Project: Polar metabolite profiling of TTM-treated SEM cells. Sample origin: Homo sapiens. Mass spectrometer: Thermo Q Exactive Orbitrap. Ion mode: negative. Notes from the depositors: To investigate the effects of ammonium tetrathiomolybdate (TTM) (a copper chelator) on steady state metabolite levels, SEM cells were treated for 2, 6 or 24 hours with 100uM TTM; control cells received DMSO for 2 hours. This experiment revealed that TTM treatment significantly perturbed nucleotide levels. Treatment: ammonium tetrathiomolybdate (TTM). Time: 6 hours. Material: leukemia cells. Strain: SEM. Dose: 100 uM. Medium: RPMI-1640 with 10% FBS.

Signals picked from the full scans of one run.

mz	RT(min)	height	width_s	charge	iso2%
94.980	0.97	8.5e6	10	-	-
194.905	1.32	5.2e6	74	-	-
885.553	1.37	4.6e6	13	1	-
654.303	1.41	4.9e6	10	1	5
325.184	1.49	6.5e6	22	1	6
311.168	1.49	6.0e6	22	1	6
374.245	1.49	4.6e6	23	1	-
283.264	1.51	7.0e6	24	1	-
846.590	1.51	3.9e6	39	1	-
255.232	1.53	9.4e6	29	1	-
332.005	1.55	5.2e6	24	-	-
485.991	1.55	3.8e6	39	1	14
422.996	1.58	3.2e8	25	1	8
379.006	1.58	3.0e8	24	1	8
226.017	1.58	9.4e7	25	1	4
333.013	1.58	3.1e7	24	1	15
847.004	1.58	2.5e7	22	1	24
306.985	1.58	2.2e7	25	1	9
242.012	1.58	2.0e7	25	1	-
350.975	1.58	1.9e7	25	1	11
349.008	1.58	4.4e6	25	1	12
347.034	1.58	4.1e6	24	1	5
153.996	1.60	6.3e7	13	1	4
94.980	1.60	8.6e6	8	-	-
820.573	1.66	5.1e6	46	1	-
364.984	1.66	4.5e6	26	-	-
454.968	1.68	5.7e6	26	-	-
153.996	1.72	5.9e7	12	-	-
547.962	1.89	1.2e7	27	1	41
197.009	2.16	4.2e6	12	1	-
155.985	2.30	1.2e7	12	1	35
161.035	2.30	3.8e6	12	1	-
646.986	2.32	1.2e7	23	1	-
170.001	2.57	7.8e6	13	1	32
446.970	2.66	2.1e7	57	1	-
164.989	2.66	1.1e7	76	-	-
122.007	2.66	3.7e6	74	1	-
178.992	2.70	8.2e7	76	1	4
150.002	2.72	7.1e6	73	-	-
148.994	2.74	4.7e7	76	1	4
193.007	2.74	2.5e7	91	-	-
222.981	2.74	2.4e7	61	-	-
120.999	2.74	9.4e6	55	-	-
227.019	2.76	5.7e6	14	1	-
121.029	2.82	4.1e6	15	1	-
154.014	2.87	6.5e6	13	1	-
458.908	3.01	7.8e7	21	1	17
257.030	3.03	6.9e6	23	1	-
94.980	3.05	9.9e6	92	-	-
135.056	3.05	4.1e6	8	-	-
120.999	3.11	8.0e6	21	1	-
127.003	3.11	4.0e6	15	-	-
152.989	3.12	4.0e7	6	-	-
110.991	3.16	1.5e7	3	-	-
135.056	3.20	6.5e6	17	-	-
121.040	3.24	4.6e6	8	-	-
153.067	3.24	4.4e6	16	1	-
126.968	3.28	2.3e7	9	-	-
426.961	3.30	5.0e6	18	-	-
854.885	3.32	8.5e6	17	1	30
123.056	3.32	4.5e6	20	1	-
428.931	3.34	1.2e8	24	-	-
426.906	3.34	6.5e6	26	-	-
110.991	3.35	3.9e7	11	-	-
126.968	3.35	2.7e7	5	1	10
124.994	3.35	1.2e7	17	1	-
291.956	3.35	6.5e6	28	-	-
138.986	3.37	2.4e7	7	-	-
426.936	3.39	9.7e8	25	1	-
154.963	3.39	7.6e7	31	-	-
292.964	3.39	5.1e7	24	1	12
228.950	3.39	4.5e7	29	-	-
338.957	3.39	4.5e7	24	1	14
382.947	3.39	1.5e7	26	1	13
142.963	3.39	1.4e7	26	-	-
123.008	3.39	9.7e6	25	-	-
114.968	3.39	5.5e6	23	-	-
136.004	3.39	5.4e6	29	-	-
430.927	3.39	5.2e6	22	1	-
184.961	3.41	1.7e8	29	1	9
429.935	3.41	2.0e7	23	-	-
107.991	3.41	1.5e7	28	-	-
170.958	3.41	8.6e6	22	-	-
289.953	3.41	8.2e6	28	-	-
156.958	3.41	7.1e6	24	-	-
153.006	3.41	5.2e6	21	-	-
155.966	3.45	5.4e6	29	-	-
153.992	3.47	9.4e6	22	-	-
230.946	3.47	4.6e6	24	-	-
139.989	3.49	6.2e6	7	-	-
110.991	3.51	5.1e7	9	-	-
822.911	3.53	2.1e7	18	1	-
145.014	3.56	7.4e6	20	-	-
169.991	3.62	1.0e8	9	-	-
124.994	3.62	1.2e7	54	-	-
153.992	3.62	1.1e7	6	-	-
229.958	3.62	8.9e6	69	-	-
154.984	3.64	9.5e6	26	-	-
261.973	3.68	3.7e6	9	-	-
110.991	3.72	6.2e7	15	-	-
123.994	3.77	5.5e6	92	-	-
153.992	3.81	1.2e7	14	-	-
138.019	3.83	2.7e7	22	-	-
123.986	3.83	4.0e6	107	-	-
122.991	3.85	7.1e7	33	-	-
139.989	3.85	2.6e7	22	-	-
151.981	3.85	7.5e6	24	-	-
257.992	3.89	1.7e7	78	-	-
394.986	3.89	1.4e7	33	-	-
140.981	3.91	2.1e7	21	-	-
261.989	3.91	4.0e6	8	-	-
172.022	3.93	1.2e7	82	-	-
274.979	3.95	1.0e7	82	-	-
261.973	3.95	5.2e6	23	-	-
200.013	3.95	3.9e6	83	-	-
151.981	4.00	9.4e6	32	-	-
229.986	4.02	2.9e8	87	-	-
154.984	4.02	1.3e7	30	-	-
153.992	4.02	1.1e7	30	-	-
140.981	4.04	2.3e7	63	-	-
217.986	4.04	1.6e7	83	-	-
168.984	4.06	1.8e7	106	-	-
199.982	4.06	1.1e7	79	-	-
174.001	4.06	4.1e6	17	-	-
305.970	4.08	6.5e6	39	-	-
259.984	4.10	3.8e8	87	-	-
110.991	4.10	7.1e7	17	-	-
245.981	4.10	1.6e7	79	-	-
215.994	4.10	8.3e6	80	-	-
212.983	4.10	7.8e6	68	-	-
171.014	4.10	6.5e6	82	-	-
177.979	4.10	5.5e6	34	-	-
232.992	4.10	5.2e6	56	-	-
256.973	4.10	4.5e6	67	-	-
257.981	4.12	3.5e9	87	-	-
138.986	4.12	4.9e8	87	1	-
303.974	4.12	6.2e7	85	-	-
233.981	4.12	2.8e7	87	-	-
171.987	4.12	1.1e7	78	-	-
135.986	4.12	8.1e6	105	-	-
352.980	4.16	5.8e6	72	-	-
379.006	4.16	4.2e6	20	-	-
258.984	4.18	4.7e8	87	-	-
275.979	4.18	7.8e7	87	-	-
257.976	4.18	5.4e7	6	-	-
261.980	4.18	2.9e7	84	-	-
242.981	4.18	2.3e7	83	-	-
201.991	4.18	7.7e6	79	-	-
230.989	4.20	3.4e7	84	-	-
232.973	4.20	3.4e7	83	-	-
198.989	4.20	1.9e7	79	-	-
230.981	4.20	1.1e7	84	-	-
257.963	4.20	1.1e7	83	-	-
205.974	4.20	3.8e6	65	-	-
257.967	4.22	2.6e7	86	-	-
260.987	4.25	3.6e7	88	-	-
231.989	4.25	3.4e7	83	-	-
257.970	4.25	2.3e7	83	-	-
154.984	4.25	9.5e6	7	-	-
201.020	4.25	4.7e6	55	-	-
225.996	4.25	4.5e6	25	-	-
122.991	4.27	6.8e7	40	-	-
260.980	4.27	4.2e7	86	-	-
202.986	4.27	3.7e6	53	-	-
153.996	4.29	5.2e8	94	1	-
351.978	4.29	4.6e7	86	-	-
189.991	4.29	6.6e6	48	-	-
164.017	4.29	5.4e6	26	-	-
138.991	4.29	3.9e6	40	-	-
273.976	4.31	7.2e7	84	-	-
203.994	4.31	1.1e7	82	-	-
301.010	4.31	1.1e7	78	-	-
214.995	4.33	4.7e6	20	-	-
123.998	4.35	1.0e7	78	-	-
278.983	4.35	4.7e6	61	-	-
154.995	4.35	3.8e6	46	-	-
262.988	4.37	7.1e6	30	-	-
139.989	4.41	3.2e7	11	-	-
153.992	4.41	1.2e7	14	-	-
106.996	4.41	1.2e7	84	-	-
139.985	4.41	5.5e6	79	-	-
259.969	4.41	4.9e6	44	-	-
231.982	4.43	2.6e7	83	1	-
197.976	4.44	6.6e6	21	-	-
259.977	4.46	3.0e8	87	-	-
110.991	4.46	7.1e7	31	-	-
257.995	4.46	2.4e7	83	-	-
213.991	4.46	2.0e7	86	-	-
174.983	4.46	6.5e6	40	-	-
234.984	4.46	5.0e6	60	-	-
260.968	4.46	4.1e6	82	-	-
229.015	4.46	4.0e6	8	-	-
227.004	4.48	2.3e7	80	-	-
304.977	4.48	8.3e6	84	-	-
307.988	4.50	1.0e8	85	1	-
308.980	4.50	6.6e7	86	-	-
205.986	4.50	2.9e7	84	1	-
175.009	4.50	6.8e6	64	-	-
261.989	4.50	4.1e6	9	-	-
169.991	4.52	2.0e8	84	-	-
276.987	4.52	4.4e7	78	-	-
199.009	4.52	2.2e7	83	-	-
98.743	4.52	7.2e6	110	-	-
350.975	4.54	3.0e8	86	-	-
306.966	4.54	6.4e6	60	-	-
152.989	4.56	2.5e8	103	-	-
197.986	4.56	2.0e8	87	-	-
197.480	4.56	8.6e6	30	-	-
139.989	4.58	3.0e7	8	-	-
352.970	4.58	2.9e7	85	1	-
111.994	4.58	5.5e6	84	-	-
138.991	4.58	4.1e6	22	-	-
124.994	4.60	1.1e7	37	-	-
234.969	4.60	4.3e6	71	-	-
134.007	4.60	4.0e6	82	-	-
122.991	4.62	6.8e7	9	-	-
200.017	4.62	3.5e7	82	-	-
277.995	4.62	9.0e6	31	-	-
257.959	4.62	4.8e6	36	-	-
138.019	4.64	3.3e7	45	-	-
794.937	4.64	2.0e7	60	1	-
216.978	4.64	1.2e7	82	-	-
204.978	4.64	1.1e7	37	-	-
394.999	4.64	9.6e6	86	-	-
257.999	4.64	8.3e6	40	-	-
309.984	4.66	1.0e7	62	-	-
261.995	4.66	9.1e6	26	-	-
155.992	4.67	2.4e7	83	-	-
153.992	4.67	1.2e7	20	-	-
139.989	4.69	2.8e7	8	-	-
394.930	4.69	1.2e7	109	-	-
112.986	4.71	5.5e6	48	-	-
790.998	4.71	5.2e6	21	-	-
790.940	4.75	8.5e8	53	1	23
87.885	4.75	3.2e7	45	-	-
87.883	4.75	2.0e7	46	-	-
87.996	4.75	9.1e6	52	-	-
321.984	4.75	8.0e6	57	-	-
214.986	4.75	5.5e6	39	-	-
228.996	4.75	4.2e6	77	-	-
394.964	4.77	4.1e9	110	1	8
260.992	4.77	4.5e7	83	-	-
87.995	4.77	5.1e6	54	-	-
170.995	4.79	1.6e7	83	-	-
154.984	4.79	1.2e7	41	-	-
153.992	4.79	8.8e6	16	-	-
201.001	4.79	6.6e6	77	-	-
791.015	4.79	6.0e6	38	-	-
124.986	4.79	5.0e6	18	-	-
306.985	4.81	7.7e8	86	-	-
398.955	4.81	6.7e6	65	-	-
196.978	4.83	6.8e7	84	-	-
396.969	4.83	5.6e7	10	-	-
139.989	4.83	3.1e7	5	-	-
277.975	4.83	9.4e6	76	-	-
202.986	4.83	4.0e6	22	-	-
151.981	4.87	1.1e7	36	-	-
138.988	4.87	4.8e6	15	-	-
139.989	4.89	3.2e7	13	1	6
154.996	4.89	4.8e6	37	-	-
198.001	4.89	4.4e6	56	-	-
138.991	4.89	3.8e6	10	-	-
138.019	4.90	3.3e7	30	-	-
244.973	4.90	1.2e7	75	-	-
162.002	4.92	7.5e6	69	-	-
185.968	4.94	6.4e6	22	-	-
228.978	4.94	6.1e6	84	-	-
235.977	4.94	4.2e6	21	-	-
272.002	5.00	2.4e7	20	1	-
305.051	5.00	1.1e7	21	-	-
362.992	5.02	5.5e7	44	-	-
228.012	5.02	5.2e7	24	1	5
275.012	5.02	5.2e7	37	1	5
269.038	5.02	2.7e7	20	1	5
758.968	5.02	2.4e7	31	-	-
140.981	5.02	1.2e7	16	-	-
198.014	5.02	6.2e6	25	-	-
245.015	5.02	4.1e6	23	-	-
171.077	5.02	4.0e6	20	-	-
181.991	5.04	4.7e6	10	-	-
363.996	5.08	9.8e6	37	-	-
319.003	5.08	3.8e6	20	-	-
147.030	5.12	7.5e6	15	-	-
94.980	5.12	6.8e6	13	-	-
130.087	5.13	8.6e6	16	-	-
759.971	5.13	8.0e6	39	1	-
137.104	5.19	4.2e6	9	-	-
89.024	5.21	1.2e7	24	-	-
94.980	5.25	7.7e6	28	-	-
106.996	5.31	4.6e6	21	-	-
138.019	5.44	1.1e7	43	-	-
335.061	5.46	3.8e6	59	-	-
153.992	5.48	4.0e6	17	-	-
178.992	5.50	4.1e6	56	-	-
89.024	5.56	9.0e6	7	-	-
130.087	5.58	8.3e6	9	1	-
172.025	5.58	5.4e6	44	-	-
110.991	5.59	1.2e7	7	-	-
137.104	5.61	4.4e6	22	-	-
94.980	5.69	4.0e6	7	-	-
458.908	5.79	4.6e6	20	1	21
321.063	5.79	3.9e6	31	-	-
427.939	5.88	1.4e7	24	-	-
428.931	5.88	1.1e7	25	1	6
184.961	5.90	7.3e6	68	-	-
292.964	5.90	3.8e6	23	-	-
338.957	5.92	4.0e6	22	-	-
426.936	5.94	8.9e7	24	-	-
822.911	6.00	3.7e6	26	-	-
110.991	6.02	7.8e6	7	-	-
138.019	6.15	7.4e6	5	-	-
98.743	6.19	4.4e6	55	-	-
110.991	6.23	9.5e6	20	-	-
139.989	6.23	4.0e6	43	-	-
138.019	6.25	7.9e6	25	-	-
128.035	6.38	6.4e6	6	-	-
812.921	6.46	4.5e6	82	-	-
111.008	6.48	4.0e6	7	-	-
335.043	6.52	5.6e6	16	-	-
287.040	6.52	4.8e6	17	-	-
163.024	6.53	1.0e7	16	1	-
119.035	6.53	8.6e6	5	-	-
129.019	6.53	4.3e6	15	-	-
435.058	6.53	4.0e6	9	1	-
128.035	6.55	3.4e7	12	1	-
301.056	6.55	3.9e6	14	1	-
364.990	6.57	2.0e8	10	1	8
173.009	6.57	8.0e7	12	1	1
263.040	6.57	2.1e7	12	1	2
321.000	6.57	6.8e6	10	1	11
111.008	6.57	6.7e6	8	1	-
147.030	6.57	3.9e6	12	-	-
273.999	6.59	1.4e7	10	1	9
258.061	6.59	6.2e6	10	1	-
201.040	6.59	5.7e6	12	1	-
317.051	6.59	5.2e6	13	1	-
146.046	6.59	4.9e6	10	-	-
177.040	6.59	4.8e6	14	1	-
89.024	6.61	5.0e7	3	1	-
119.035	6.61	2.0e7	5	1	11
152.035	6.61	1.5e7	10	1	-
193.035	6.61	1.2e7	12	1	-
321.063	6.61	5.1e6	8	1	-
291.052	6.61	4.9e6	9	1	-
247.062	6.61	3.8e6	7	-	-
275.040	6.63	5.4e6	12	1	-
89.024	6.65	8.3e7	3	1	1
335.061	6.65	6.7e7	15	1	-
161.009	6.65	1.1e7	7	-	-
162.040	6.65	4.3e6	10	-	-
199.024	6.67	2.5e7	9	1	-
207.050	6.67	9.8e6	15	1	-
94.980	6.67	4.6e6	7	-	-
89.024	6.69	9.0e7	7	1	1
99.008	6.69	7.1e6	3	-	-
217.035	6.69	6.0e6	21	1	-
265.056	6.69	5.5e6	10	1	-
75.009	6.71	6.0e7	5	-	-
173.026	6.71	5.0e6	7	-	-
293.051	6.73	5.7e7	40	1	2
377.053	6.75	4.8e6	10	1	-
159.010	6.77	7.0e7	12	1	69
99.009	6.77	2.3e7	6	1	4
331.011	6.77	1.6e7	9	1	-
94.980	6.77	6.1e6	8	-	-
247.026	6.77	4.8e6	18	1	-
75.009	6.78	1.5e8	10	1	1
350.975	6.78	2.0e7	5	1	9
158.014	6.78	1.7e7	12	1	18
245.010	6.78	9.0e6	7	1	-
323.025	6.78	3.8e6	9	1	-
362.053	6.80	6.1e6	10	-	-
192.051	6.82	3.0e7	14	1	1
307.066	6.86	3.7e6	25	1	-
359.062	6.88	3.8e6	32	-	-
94.980	6.92	7.5e6	13	-	-
257.981	6.94	5.4e7	5	-	-
426.936	6.94	8.6e6	5	1	14
259.984	6.94	8.2e6	5	-	-
790.940	6.94	5.2e6	7	1	26
259.977	6.94	4.8e6	5	-	-
419.063	6.94	4.0e6	5	-	-
191.019	6.96	8.6e6	16	1	-
323.062	6.96	7.6e6	18	1	-
129.019	6.96	6.2e6	17	1	-
231.050	7.05	5.7e6	32	1	-
261.061	7.05	5.3e6	29	-	-
171.041	7.05	4.9e6	18	-	-
233.030	7.05	4.8e6	17	-	-
114.056	7.07	2.0e7	13	-	-
105.019	7.11	1.8e7	5	-	-
333.018	7.13	8.2e6	17	-	-
94.980	7.13	7.2e6	7	-	-
189.021	7.17	1.9e7	9	-	-
277.037	7.17	7.7e6	9	1	-
188.024	7.17	4.7e6	9	-	-
105.019	7.21	7.0e8	3	-	-
105.019	7.32	1.5e9	15	1	1
119.035	7.32	6.9e6	17	-	-
234.991	7.34	7.9e6	13	1	-
